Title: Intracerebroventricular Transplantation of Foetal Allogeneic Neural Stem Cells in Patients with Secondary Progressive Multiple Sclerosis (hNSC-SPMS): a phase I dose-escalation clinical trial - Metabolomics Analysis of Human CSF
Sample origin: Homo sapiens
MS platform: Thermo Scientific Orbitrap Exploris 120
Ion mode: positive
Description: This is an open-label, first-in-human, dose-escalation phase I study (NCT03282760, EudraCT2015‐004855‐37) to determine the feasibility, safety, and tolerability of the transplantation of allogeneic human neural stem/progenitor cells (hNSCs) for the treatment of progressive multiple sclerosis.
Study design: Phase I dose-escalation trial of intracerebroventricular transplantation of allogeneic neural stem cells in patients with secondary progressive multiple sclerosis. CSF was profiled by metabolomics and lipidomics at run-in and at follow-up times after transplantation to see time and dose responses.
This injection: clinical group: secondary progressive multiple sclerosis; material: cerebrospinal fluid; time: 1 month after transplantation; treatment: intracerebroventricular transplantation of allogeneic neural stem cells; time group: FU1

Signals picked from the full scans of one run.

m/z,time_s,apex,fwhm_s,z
567.062,137,2.0e5,1,-
512.998,137,9.3e4,1,-
265.033,137,8.5e4,1,-
845.113,137,8.0e4,2,1
495.022,137,5.1e4,2,-
558.135,138,5.7e5,1,-
209.154,138,5.2e5,1,-
523.098,138,2.0e5,1,1
323.123,138,2.0e5,1,-
555.079,138,1.7e5,1,-
199.169,138,1.2e5,1,-
505.181,138,8.1e4,1,-
113.071,138,3.7e5,1,-
124.087,138,2.8e5,1,-
299.062,138,2.8e5,1,-
182.009,138,2.2e5,1,-
83.060,138,1.4e5,1,-
159.969,138,1.1e5,3,-
857.186,138,9.8e4,3,1
322.078,138,9.7e4,2,-
90.008,138,7.2e4,1,-
917.153,138,7.0e4,7,-
365.193,138,6.3e4,1,-
163.991,138,5.4e4,5,-
852.230,138,5.2e4,3,1
919.153,138,4.8e4,4,-
355.070,138,2.5e5,2,-
225.043,138,1.5e5,2,-
205.017,138,1.3e5,6,-
260.018,138,1.1e5,1,2
281.051,138,9.3e4,1,-
510.168,138,6.2e4,1,-
231.232,138,5.9e4,1,-
373.081,138,5.6e4,3,-
451.093,138,5.0e4,1,-
280.531,138,4.4e4,1,-
315.093,138,4.1e5,1,-
509.074,138,3.8e5,2,1
503.066,138,1.6e5,1,-
99.014,138,8.8e4,5,-
519.029,138,7.4e4,1,-
356.069,138,6.5e4,2,-
357.067,138,4.5e4,2,-
577.061,138,4.3e4,1,-
276.159,139,6.3e5,1,-
347.183,139,3.0e5,1,-
473.040,139,2.9e5,1,1
325.201,139,2.2e5,1,-
912.198,139,1.4e5,4,-
324.326,139,1.4e5,2,1
913.198,139,1.3e5,4,1
421.199,139,1.1e5,1,-
691.044,139,1.0e5,1,-
468.084,139,5.6e4,2,-
369.027,139,3.8e4,1,-
451.058,139,1.8e5,1,1
130.533,139,1.7e5,6,-
610.185,139,1.3e5,5,1
485.113,139,4.6e5,1,1
304.894,139,1.8e5,5,-
463.131,139,1.6e5,1,-
427.089,139,1.3e5,1,-
480.157,139,7.3e4,1,-
110.519,139,7.1e4,6,-
90.008,139,6.4e4,2,-
74.060,139,3.7e4,3,-
113.071,140,5.2e5,1,-
83.060,140,4.5e5,1,-
124.087,140,4.1e5,1,-
357.049,140,2.9e5,1,-
163.098,140,1.1e5,6,-
101.071,140,1.0e5,3,-
440.869,140,7.3e4,5,-
358.048,140,6.8e4,1,-
375.060,140,4.2e4,2,-
972.165,140,3.7e4,3,1
644.190,140,4.0e5,3,1
327.214,140,1.5e5,12,-
595.137,140,1.4e5,3,1
361.558,140,7.8e4,2,2
359.046,140,5.4e4,2,-
98.072,140,5.0e4,2,-
429.089,140,6.8e5,1,1
407.183,140,6.5e5,1,1
251.128,140,2.0e5,1,-
455.160,140,1.2e5,1,-
225.043,140,6.9e4,1,-
333.146,140,6.8e4,1,-
555.079,140,6.2e4,1,-
649.125,140,4.4e4,2,-
449.164,140,3.2e5,1,-
381.261,140,1.2e5,1,-
393.261,140,1.1e5,4,1
709.091,140,1.0e5,3,1
717.133,140,1.0e5,3,1
159.969,140,7.5e4,2,-
716.194,140,7.1e4,3,1
319.224,140,6.6e4,6,-
671.128,140,5.3e4,3,1
654.125,140,3.7e4,3,-
99.055,141,6.1e5,2,-
83.060,141,5.1e5,1,-
128.118,141,1.8e5,5,-
649.146,141,1.8e5,3,1
123.079,141,1.8e5,2,-
171.095,141,1.7e5,1,-
309.206,141,1.5e5,1,-
332.331,141,8.9e4,4,-
179.093,141,7.9e4,3,-
382.071,141,5.6e4,3,2
96.068,141,4.8e4,2,-
176.106,141,3.8e4,4,-
155.129,141,3.7e4,4,-
442.259,141,5.2e5,1,1
397.201,141,4.2e5,1,1
440.243,141,2.7e5,1,-
263.128,141,1.2e5,1,-
435.157,141,7.2e4,1,-
153.113,141,6.8e4,5,-
87.092,141,1.6e5,1,-
126.103,141,1.2e5,5,-
197.154,141,5.7e4,1,-
653.125,141,5.2e4,4,-
257.211,141,4.2e4,1,-
387.272,141,1.8e5,1,1
145.986,141,1.0e5,6,-
111.092,141,9.2e4,5,-
112.087,141,6.8e4,5,-
209.154,142,3.9e5,1,-
80.050,142,3.3e5,6,-
638.109,142,2.2e5,1,1
243.136,142,1.6e5,1,-
579.106,142,7.4e4,3,1
597.117,142,4.2e4,1,-
939.596,142,4.0e4,3,1
343.246,142,3.4e5,1,1
211.109,142,1.4e5,1,-
330.181,142,1.1e5,1,-
488.873,142,8.2e4,8,-
372.882,142,7.8e4,5,-
159.969,142,6.4e4,4,-
428.374,142,5.3e4,6,-
312.230,142,4.7e4,1,-
624.848,142,4.2e4,8,-
744.853,142,4.2e4,6,-
676.865,142,4.0e4,6,-
692.835,142,3.8e4,6,-
508.857,142,3.7e4,6,-
299.219,142,4.2e5,1,-
249.185,142,4.1e5,1,1
472.902,142,1.1e5,8,-
277.237,142,5.6e4,1,-
235.169,143,3.9e5,1,-
241.177,143,3.0e5,1,-
540.890,143,1.6e5,8,-
338.342,143,1.2e5,2,1
255.193,143,7.2e4,1,-
219.195,143,6.8e4,1,-
556.860,143,5.8e4,8,-
141.102,143,4.3e4,4,-
487.092,143,4.0e5,1,1
355.284,143,2.6e5,1,-
926.248,143,1.3e5,3,1
314.342,143,1.2e5,6,1
381.261,143,1.1e5,1,-
577.106,143,8.7e4,1,-
762.181,143,6.8e4,3,1
647.392,143,6.6e4,2,1
835.124,143,6.3e4,2,1
407.183,143,5.9e4,2,-
931.204,143,5.5e5,3,1
204.138,143,1.7e5,1,-
745.154,143,7.4e4,1,1
349.235,143,4.8e4,1,-
727.144,143,4.7e4,2,1
482.137,143,4.3e4,2,-
637.109,143,4.3e5,2,-
357.300,143,3.5e5,1,1
632.154,143,9.6e4,1,-
375.311,143,7.5e4,1,-
339.289,143,6.7e4,1,-
533.268,143,4.4e4,2,-
669.243,143,4.4e4,1,-
465.280,144,2.8e5,1,1
335.219,144,5.8e4,3,-
601.255,144,5.0e4,1,-
906.826,144,3.9e4,5,-
113.071,144,6.3e5,1,-
294.939,144,5.3e5,13,1
365.136,144,5.2e5,1,1
415.087,144,4.1e5,1,1
135.003,144,3.9e5,1,-
443.031,144,3.6e5,1,1
417.345,144,3.4e5,1,1
433.076,144,3.1e5,1,1
741.196,144,2.0e5,1,1
270.978,144,1.9e5,4,-
83.060,144,1.9e5,1,-
547.070,144,1.7e5,1,1
140.068,144,1.5e5,2,-
465.013,144,1.4e5,2,1
469.052,144,1.3e5,1,-
427.068,144,1.2e5,1,-
80.948,144,1.1e5,1,-
683.044,144,9.1e4,1,1
375.095,144,6.0e4,1,-
150.044,144,4.9e4,2,-
600.988,144,4.9e4,1,-
431.134,144,4.2e4,2,-
136.048,144,4.2e4,1,-
207.033,144,3.8e4,2,-
243.942,144,3.7e4,2,-
167.055,144,6.9e5,2,1
298.082,144,5.0e5,2,1
498.901,144,4.6e5,7,1
406.139,144,4.2e5,2,1
149.045,144,4.0e5,2,-
566.889,144,3.0e5,6,1
190.071,144,2.8e5,2,-
702.864,144,1.9e5,5,-
396.070,144,9.6e4,1,-
393.105,144,5.5e4,2,-
474.940,144,4.7e4,8,-
73.046,144,4.0e4,1,-
463.264,144,4.7e5,1,1
634.877,144,2.0e5,5,1
838.839,144,1.1e5,5,1
168.055,144,7.4e4,2,-
209.154,144,7.2e4,1,-
445.256,144,7.2e4,1,-
322.272,144,6.4e4,3,-
434.169,144,4.9e4,2,-
373.295,145,5.2e5,1,1
383.204,145,4.5e5,1,1
390.322,145,3.8e5,1,-
407.102,145,3.8e5,1,-
628.195,145,2.2e5,2,-
599.239,145,1.3e5,1,-
109.023,145,1.3e5,2,-
361.222,145,9.6e4,1,-
170.096,145,6.8e4,2,-
912.197,145,6.7e4,2,-
531.252,145,4.9e4,1,-
116.144,145,4.1e4,2,-
239.095,145,5.0e5,1,-
555.080,145,4.8e5,1,1
83.060,145,4.5e5,1,-
221.084,145,2.4e5,1,-
509.074,145,1.7e5,1,-
367.245,145,1.6e5,1,-
87.092,145,1.5e5,1,-
795.204,145,9.8e4,3,-
577.062,145,8.2e4,1,-
593.158,145,7.4e4,2,1
95.061,145,5.9e4,1,-
124.087,145,5.4e5,1,-
125.071,145,6.4e4,2,-
913.199,145,6.3e4,1,-
445.314,145,6.1e4,1,-
790.249,145,5.5e4,2,-
791.249,145,4.6e4,2,1
82.053,145,4.3e4,2,-
108.068,145,4.2e4,3,-
610.184,145,4.0e4,1,-
558.135,146,5.7e5,1,-
631.078,146,4.2e5,1,1
567.062,146,3.2e5,1,1
585.072,146,2.6e5,1,-
560.131,146,2.5e5,1,-
357.300,146,2.5e5,2,1
547.059,146,1.7e5,3,1
653.060,146,1.5e5,1,-
776.232,146,1.3e5,1,1
523.098,146,8.0e4,1,-
375.311,146,6.9e4,1,-
507.066,146,6.0e4,1,-
556.155,146,3.7e5,1,1
632.154,146,2.8e5,1,-
583.093,146,2.3e5,1,-
584.186,146,1.3e5,1,-
145.986,146,1.0e5,3,-
597.116,146,6.8e4,1,-
99.014,146,4.3e4,2,-
213.142,146,6.7e4,2,-
261.131,146,6.3e4,17,-
88.112,147,8.1e4,3,-
765.129,147,1.3e5,2,-
281.051,147,2.3e5,3,-
249.058,147,1.6e5,3,-
845.115,147,1.3e5,1,-
671.153,147,1.2e5,4,-
299.062,147,6.8e5,4,-
401.288,147,4.2e5,1,-
322.078,147,3.8e5,2,-
225.043,147,1.6e5,4,-
316.092,147,1.4e5,3,-
176.917,147,1.1e5,2,-
373.098,148,6.4e5,4,-
844.145,148,5.7e5,4,1
357.067,148,3.5e5,3,1
80.037,148,3.1e5,1,-
716.229,148,2.4e5,4,-
264.090,148,1.9e5,2,-
692.146,148,6.5e5,3,1
357.261,148,5.9e5,1,-
224.063,148,5.7e5,3,-
843.144,148,5.6e5,4,-
298.082,148,5.3e5,3,-
313.235,148,4.2e5,2,-
463.264,148,3.4e5,2,-
359.029,148,3.3e5,3,-
739.106,148,3.1e5,3,-
677.122,148,1.4e5,2,-
691.138,148,5.4e5,2,-
447.100,148,2.8e5,3,-
373.081,148,2.2e5,4,-
717.230,148,1.9e5,3,-
503.108,148,1.4e5,2,-
73.047,148,1.4e5,4,-
356.069,148,4.7e5,4,-
382.044,148,3.3e5,4,-
374.098,148,1.6e5,3,-
370.057,148,1.5e5,4,-
308.026,149,3.5e5,4,-
846.143,149,1.7e5,4,-
88.112,149,1.0e5,6,-
226.159,149,5.8e5,1,-
239.095,149,1.3e5,1,-
569.251,150,2.3e5,1,-
391.109,150,7.5e4,3,-
67.042,150,7.4e4,4,-
523.183,150,1.5e5,1,-
141.959,150,1.2e5,3,-
110.522,150,9.1e4,1,-
846.114,150,8.9e4,1,1
414.090,150,5.6e4,3,-
112.112,150,4.0e4,4,-
283.224,150,1.5e5,2,-
69.045,150,1.5e5,7,-
790.249,150,8.3e4,3,1
113.964,150,6.5e4,5,-
105.954,150,5.8e4,4,-
114.073,150,4.6e4,2,-
610.184,150,4.3e4,3,-
99.513,150,4.1e4,2,-
223.988,150,4.0e4,2,-
795.204,151,1.1e5,3,1
170.096,151,9.8e4,6,-
676.865,151,8.2e4,5,-
213.142,151,5.8e4,5,-
422.882,151,5.6e4,4,-
767.136,151,5.4e4,2,1
406.953,151,4.7e4,4,-
711.129,151,3.5e5,2,1
554.176,151,8.9e4,5,-
499.905,151,8.9e4,4,1
474.940,151,7.2e4,3,-
501.108,151,7.0e4,1,1
692.835,151,6.3e4,4,-
427.221,151,5.4e4,5,-
354.895,151,4.6e4,4,-
913.198,151,4.4e4,4,-
839.842,151,4.2e4,3,-
295.942,151,3.9e4,4,-
242.925,151,3.7e4,4,-
121.966,151,1.8e5,5,-
174.128,151,1.6e5,6,-
560.132,151,1.5e5,5,-
355.246,151,9.7e4,1,-
103.956,151,8.9e4,6,-
706.174,151,4.8e4,1,-
914.197,151,4.2e4,3,-
490.870,151,3.9e4,4,-
449.079,152,1.9e5,1,-
635.148,152,1.7e5,7,1
471.061,152,1.1e5,3,1
539.048,152,6.8e4,1,-
579.275,152,6.1e4,1,-
929.225,152,6.0e4,4,-
930.226,152,5.7e4,3,-
701.138,152,4.6e4,2,-
595.382,152,4.5e4,1,-
510.345,152,4.5e4,2,-
804.846,152,4.2e4,2,-
551.356,152,1.0e5,2,1
556.860,152,8.0e4,5,-
624.848,152,6.4e4,4,-
100.112,152,6.0e4,5,-
304.894,152,5.7e4,4,-
974.813,152,4.7e4,3,-
118.123,152,3.9e4,4,-
628.195,152,1.8e5,5,1
284.910,152,4.3e4,4,-
546.400,152,3.9e4,2,-
83.061,153,6.7e5,1,-
87.092,153,3.1e5,1,-
507.329,153,1.6e5,2,1
101.071,153,1.6e5,1,-
593.158,153,1.1e5,2,1
108.068,153,6.0e4,1,-
